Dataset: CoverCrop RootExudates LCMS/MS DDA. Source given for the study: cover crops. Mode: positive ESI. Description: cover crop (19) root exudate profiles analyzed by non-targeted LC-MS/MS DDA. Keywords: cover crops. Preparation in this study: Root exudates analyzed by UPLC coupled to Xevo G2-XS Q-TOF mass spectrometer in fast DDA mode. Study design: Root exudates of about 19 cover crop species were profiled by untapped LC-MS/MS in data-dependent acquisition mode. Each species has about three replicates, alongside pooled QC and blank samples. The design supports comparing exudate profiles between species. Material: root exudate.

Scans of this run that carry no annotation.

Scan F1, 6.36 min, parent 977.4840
strong (>30%): 977.474
medium (5-30%): 655.381 656.393
weak (<5%): 521.113 479.351 657.406

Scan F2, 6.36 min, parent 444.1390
strong (>30%): 345.059 273.077
medium (5-30%): 278.139 273.090 328.149 345.078 207.063 247.061 309.221 310.242 157.102 171.003 346.066 149.026 229.049 308.220 229.060 330.251 193.123 163.079 426.190 358.043 362.236 401.247 345.218 290.133 314.239 317.224 179.034 399.227 400.223 278.125
weak (<5%): 114.098 244.177 274.080 277.198

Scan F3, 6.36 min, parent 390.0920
strong (>30%): 149.024 207.067
medium (5-30%): 297.042 150.029 355.083 208.072
weak (<5%): 189.056

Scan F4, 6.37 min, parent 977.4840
strong (>30%): 977.473
medium (5-30%): 655.383 656.389
weak (<5%): 521.112 479.352 345.084

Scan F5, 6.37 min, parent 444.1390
strong (>30%): 273.073 345.059 229.044 310.235
medium (5-30%): 221.094 231.182 281.180 345.073 247.060 368.820 327.113 383.228 416.094 265.115 281.122 309.240 427.193 192.984 228.159 427.207 371.117 171.006 261.058 256.153 321.194 238.115 248.719 220.180 289.146 387.187 256.221 250.117 306.072 333.769 180.104 193.044

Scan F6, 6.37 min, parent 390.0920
strong (>30%): 149.024 207.068
medium (5-30%): 297.041 207.059 355.079 150.029
weak (<5%): 121.029 355.091 189.053

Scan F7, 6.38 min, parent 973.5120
strong (>30%): 437.342 455.353
medium (5-30%): 438.346 473.366 456.362 419.327 631.389 613.382 163.063 407.329 649.400 339.094 474.363 439.363 441.374 595.354 596.371 953.438 379.296 423.357
weak (<5%): 145.062 207.176 595.380 440.366 177.042 614.370 353.072 811.437 339.107 632.386 613.352 259.217 407.345 321.083 265.206

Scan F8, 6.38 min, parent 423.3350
strong (>30%): 219.176 201.170 189.163 161.131 105.072 191.186 215.192 121.106 119.085 135.091 145.098 380.181 149.139
medium (5-30%): 378.094 149.132 135.118 95.084 324.301 189.178 111.086 173.134 381.327 147.120 175.153 405.343 215.177 202.171 109.109 203.179 159.119 137.133 163.113 383.132 255.212 405.361 121.099

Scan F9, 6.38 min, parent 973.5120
strong (>30%): 437.344 455.348 455.367
medium (5-30%): 473.365 419.330 631.381 163.061 613.379 441.378 438.341 456.356 321.083 438.355 595.369 325.111 474.370 420.337 649.396 217.170 339.094 407.332 811.467 811.442 939.874 897.433 231.175
weak (<5%): 614.383 317.048 632.385 423.360 812.443 339.272 379.306 613.343 454.354 319.057

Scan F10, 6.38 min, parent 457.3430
strong (>30%): 175.156 189.165 249.185 440.354 231.173 439.367 95.086 235.171 149.025 157.103 245.196 301.231 177.180 327.207 440.258 209.175 253.080 398.164 203.088 359.143 414.757 439.350 135.115 177.167 107.092 121.105 227.171 189.057 285.224 440.195 214.169
medium (5-30%): 193.051 114.091 147.124 219.122 119.077

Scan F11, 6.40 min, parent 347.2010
strong (>30%): 148.039 230.122 220.133 133.036 260.171
medium (5-30%): 231.132 248.136 159.125 201.087 159.092 136.030 200.112 221.111 149.042 230.133 231.121 307.181 166.052 330.212 331.144 91.051 270.141 271.171 185.133 135.086 145.062 332.061 169.029 227.120 229.122 204.085 107.092 285.120 97.067 109.103 117.014

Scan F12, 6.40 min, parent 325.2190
strong (>30%): 144.068 126.056 184.134 198.150
medium (5-30%): 208.130 109.031 83.050 225.167 100.111 285.132 159.125 83.085 119.055 226.155 225.156 133.032 226.136 170.122 227.088 135.088 127.040 84.050 98.063 209.087 226.146 116.073 127.033 307.260 260.058 307.247 162.097 162.142 208.143 203.186 225.114 168.086

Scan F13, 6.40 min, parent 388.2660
strong (>30%): 347.235 312.225 348.225 114.090 114.097
medium (5-30%): 266.213 196.169 213.192 288.215 166.119 242.211 322.191 100.111 207.073 289.158 84.051 137.072 275.117 335.267 188.040 288.197 186.095 257.167 96.091 147.116 228.166 161.101 220.177 243.151 277.237 289.240 307.210 371.194 295.172 303.118 179.030

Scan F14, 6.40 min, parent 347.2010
strong (>30%): 220.136 230.116 148.041 231.122 260.168 248.129 230.132
medium (5-30%): 289.153 330.214 133.043 94.072 251.197 83.091 221.139 91.059 165.031 149.032 279.088 144.071 247.183 107.088 248.051 92.049 275.148 166.058 91.055 284.115 228.149 153.074 236.105 219.138 149.094 256.213 125.062 176.106 121.046

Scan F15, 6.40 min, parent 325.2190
strong (>30%): 144.066 184.136 126.059 109.035
medium (5-30%): 226.149 83.049 198.151 119.085 100.111 109.029 133.074 109.086 127.044 135.079 269.046 114.095 247.159 83.086 107.041 98.059 70.067 227.143 91.058 99.041 101.060 243.210 102.055 278.197 197.174 307.237 264.119 109.099 307.209 198.164 251.043 170.040

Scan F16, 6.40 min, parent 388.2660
strong (>30%): 371.191 114.094 100.118 347.234 288.210 243.225 114.086 326.292 196.171 115.096 297.149 370.297 289.208 162.056 145.102
medium (5-30%): 121.026 265.236 288.193 220.186 288.151 169.089 215.122 306.165 341.247 354.234 114.099 287.156 122.103 346.045 261.044 278.095 169.184 182.161 251.075 269.151 148.119

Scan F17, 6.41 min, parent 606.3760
strong (>30%): 498.212 535.145 602.191 135.082 470.821 227.179 500.661 580.258 473.225 376.709 547.401 266.229 383.123 397.198 534.862 87.051 130.037 455.226 535.874 479.244 213.122 397.309 593.168 454.282 529.087 589.169 360.209 575.279 342.081 367.108 405.242 470.734 137.136 321.745 402.154 413.263

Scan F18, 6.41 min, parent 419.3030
strong (>30%): 201.110 215.182 201.122 135.124 273.178 331.257 135.079 340.211 123.126 227.178 319.230 415.690 250.060 310.269 157.098 191.035 173.096 250.152 190.160 349.065 119.089 159.118 100.116 111.042 197.134 234.153
medium (5-30%): 121.101 318.174 379.221 95.089 139.084 263.143 206.172 255.169 227.134 217.090

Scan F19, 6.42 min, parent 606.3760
strong (>30%): 237.167 549.304 247.101 114.098 351.204 258.095 237.104 477.765 505.023 136.049 566.284 134.080 156.151 291.164 187.017 189.059 211.098 473.288 493.280 499.283 507.294 557.376 572.362 400.656 135.083 598.708 203.075 285.088 590.357 506.174

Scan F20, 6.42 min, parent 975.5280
strong (>30%): 439.360
medium (5-30%): 597.374 440.363 615.384 457.369 975.526 421.343 597.401 145.057 422.357 163.058 421.360 616.380 205.160 424.372 381.314 960.925
weak (<5%): 179.155 503.350 442.370 598.384 651.425 579.367 501.149 813.475 936.969 339.100 634.398 441.388 423.351 659.325 321.083 458.395 778.446 201.180 363.153

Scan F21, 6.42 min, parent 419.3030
strong (>30%): 163.151 201.115 223.150 403.170 177.160 188.155 199.151 100.113 203.181 346.259 129.057 369.129 210.158 121.102 131.082 139.111 241.113 85.036 211.150 401.139 109.100 319.043 135.078 149.018 205.152 333.168 140.068 211.065 129.080 145.103 191.073 233.185 242.199 376.250 255.221 301.226

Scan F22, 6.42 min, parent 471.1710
strong (>30%): 149.030 265.115 207.068 227.130 189.063 453.152 159.118 399.087 84.093 235.164 340.266
medium (5-30%): 189.054 334.223 453.223 265.100 217.156 379.143 291.205 459.843 109.105 261.166 368.301 429.124 184.134 207.024 215.145 297.084 121.034 152.031 185.150 373.213 119.094 147.091 323.155 337.158 266.090

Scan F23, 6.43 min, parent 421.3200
strong (>30%): 189.164 191.187 133.100 149.134 163.156 253.201 107.088
medium (5-30%): 109.104 121.103 215.121 131.085 293.227 285.229 137.135 361.211 171.117 398.769 213.162 311.036 229.196 231.207 201.166 199.146 203.189 95.091 165.104 241.192 307.248 157.101 403.330 203.180 235.142 145.107 95.082 149.024 379.303

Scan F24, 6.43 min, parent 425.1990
strong (>30%): 196.181 351.793 265.229 173.143 311.142 138.135 114.097 114.089 255.113 213.192 270.079 384.165 141.132 417.356 83.086 180.105 155.138 159.118 206.165 105.069 262.192 162.114 178.167 268.716 305.184 323.232 385.169 322.249 129.069 203.180 121.095 163.156 135.113 326.283 325.252 201.094

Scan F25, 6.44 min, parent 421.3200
strong (>30%): 161.133 95.087 123.127 203.178 189.172 203.190 159.116 131.082 121.104 191.181 217.157 147.117 109.100 149.137 145.101 163.148 189.165 119.084 107.087 177.170 119.091 241.198 378.310 147.125 342.166 229.199 243.178 229.080 243.067 123.116 157.098
medium (5-30%): 201.171 223.151 257.235 108.094 137.132

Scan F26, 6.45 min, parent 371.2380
strong (>30%): 111.058 311.234 172.080 172.072
medium (5-30%): 155.045 112.036 129.074 224.203 112.044 155.053 206.161 292.235 173.071 331.202 110.068 84.047 85.039 371.242 112.057 196.084 289.134 129.065 203.153 167.125 200.200 271.070 137.031 254.219 100.076 145.107 123.123 127.063 170.102 240.116 287.187
weak (<5%): 99.059

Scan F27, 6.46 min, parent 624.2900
strong (>30%): 145.051 423.362 275.197 163.059 141.017 275.700
medium (5-30%): 624.286 97.027 284.205 85.029 127.044 159.032 215.183 405.353 109.100 284.707 406.354 254.173 275.208 91.046 127.035 97.032 146.062 149.135 257.222 217.192 441.373 190.167 276.208 341.250 193.124 200.138 141.027 217.204 261.242 328.275

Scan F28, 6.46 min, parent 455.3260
strong (>30%): 437.346 215.054
medium (5-30%): 199.151 201.165 189.169 419.328 173.141 379.310 175.148 107.091 437.327 133.100 335.113 187.149 438.349 119.085 149.138 235.180 285.242 409.357 109.099 437.153 397.312 161.130 420.333 419.345 437.378 121.064 145.102 171.117 213.203 438.179 149.131 266.104 195.140 241.192

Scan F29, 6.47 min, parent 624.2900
strong (>30%): 624.293 145.051 275.200 127.041
medium (5-30%): 275.211 423.357 141.024 163.060 275.701 254.180 405.359 85.030 405.346 205.196 177.168 217.197 97.031 518.259 141.014 615.962 247.172 424.360 159.030 189.165 255.184 200.128 406.359 419.233 441.392 615.900 109.104 255.195 139.115 95.012 284.202 424.384

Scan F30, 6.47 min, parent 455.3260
strong (>30%): 215.058 437.340 419.330 335.116 437.354 215.047
medium (5-30%): 438.348 365.181 69.074 145.108 257.198 215.181 187.146 201.166 245.194 133.099 425.340 437.157 159.122 247.170 438.329 149.132 311.243 211.153 265.110 121.034 133.110 179.149 287.239 252.191 353.071 205.161 250.149 131.081 151.080 219.183

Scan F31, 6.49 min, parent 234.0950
strong (>30%): 129.071 156.081
medium (5-30%): 217.087 91.057 154.074 128.059 174.072 131.088 93.076 145.063 134.048 188.093 127.052 158.069 133.074 148.122 218.094 95.053 81.072 133.101 116.050 112.043 125.041 155.092
weak (<5%): 219.105 141.069 160.128 120.039 122.100 105.037 202.072 204.086 232.112 216.084 133.036

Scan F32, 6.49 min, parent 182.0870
strong (>30%): 155.086 141.072 168.098 167.087 153.069 167.076
medium (5-30%): 115.058 153.063 153.080 97.970 154.078 152.063 142.082 134.097 77.039 100.960 168.088 152.056 99.958 165.078 128.065 100.036 166.080 121.064 142.075 91.058 167.062 99.962 92.059 100.041 95.086 98.965 179.011 59.930 94.073 99.932

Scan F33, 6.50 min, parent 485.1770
strong (>30%): 295.120 381.158
medium (5-30%): 399.166 213.074 313.125 209.090 299.129 209.079 281.105 299.110 385.150 313.136 227.090 382.159 296.121 209.176 195.073 135.088 411.059 161.133 314.137
weak (<5%): 187.063 214.077 191.184 242.029 95.085 253.142 114.098 277.082 195.052 400.170 386.159 468.176 198.038 468.258 370.122

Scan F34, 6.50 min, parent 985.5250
strong (>30%): 985.511 617.372 677.401 839.470 441.338 423.330 678.410 618.385 840.464
medium (5-30%): 442.346 341.280 424.332 677.422 599.380 423.316 431.133 945.183 618.356 453.346 474.104 455.361 439.325 483.368 177.165 759.367 275.072 341.298 466.351 323.268 457.344 145.056
weak (<5%): 276.095 245.186 455.249 823.406 853.285

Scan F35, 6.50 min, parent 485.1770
strong (>30%): 295.118 399.164 381.151 281.104 313.131
medium (5-30%): 209.078 299.109 227.089 227.103 313.118 195.064 381.173 213.084 296.229 450.286 400.172 209.086 382.160 282.103 271.090 321.126 381.129 385.143 446.862 114.096 412.125 184.076 426.109 273.060 373.301 385.796 214.197 213.136 386.164
weak (<5%): 245.047 449.118

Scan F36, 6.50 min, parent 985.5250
strong (>30%): 985.525 677.405 441.341 617.374 678.402
medium (5-30%): 424.332 840.461 839.470 839.444 618.367 423.315 442.345 423.337 342.290 705.789 971.483 233.190 341.276 438.235 471.354 275.070 275.085 599.372 223.086 541.406 547.214 699.622 805.405 323.273 502.279 665.927 968.512 163.067 941.249 496.989 920.415

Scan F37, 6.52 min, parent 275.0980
strong (>30%): 135.081
medium (5-30%): 91.055 105.071 155.086 105.038 107.046 111.083 159.084 105.032 109.099 174.104 133.110 107.054 113.112 203.083 143.091 147.082 137.058 111.092 193.142 168.095 173.099 183.111 211.115 194.137 229.135 258.099 91.049 201.099 95.054 200.127 153.098 111.075 147.039 145.099 81.074

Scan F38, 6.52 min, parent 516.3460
strong (>30%): 437.206 497.218 498.169 261.028 332.116 471.316 283.051 435.176 482.305 338.283 471.086 178.122 417.300 296.134 449.087 211.161 217.103 439.081 184.172 417.185 461.171 219.182 415.052 397.309 499.192 266.233 473.191 189.141 296.191 442.181 499.327 170.996 341.242 379.302 387.280 405.220

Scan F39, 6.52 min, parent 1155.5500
strong (>30%): 1112.359 1150.883 817.699 623.154 264.182 701.151 1147.510 629.519 830.096 1073.989 1141.788 671.942 987.224 524.239 631.240 1093.199 554.125 760.781 818.528 1116.660
medium (5-30%): 424.365 663.815 979.499 1035.157 1043.338 381.239 719.823 838.465 1094.590 1127.502 1137.555 1148.221

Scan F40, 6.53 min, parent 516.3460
strong (>30%): 499.317 223.098 394.740 471.321 235.167 496.727 453.304 235.179 307.240 319.220 436.374 472.192 207.077 133.084 149.022 327.135 335.247 342.280 453.346 117.093 147.082 382.126 471.089 241.123 328.743 397.966 453.203 153.114 214.990 340.143 438.355
medium (5-30%): 114.098 316.092 362.258 378.253 477.007
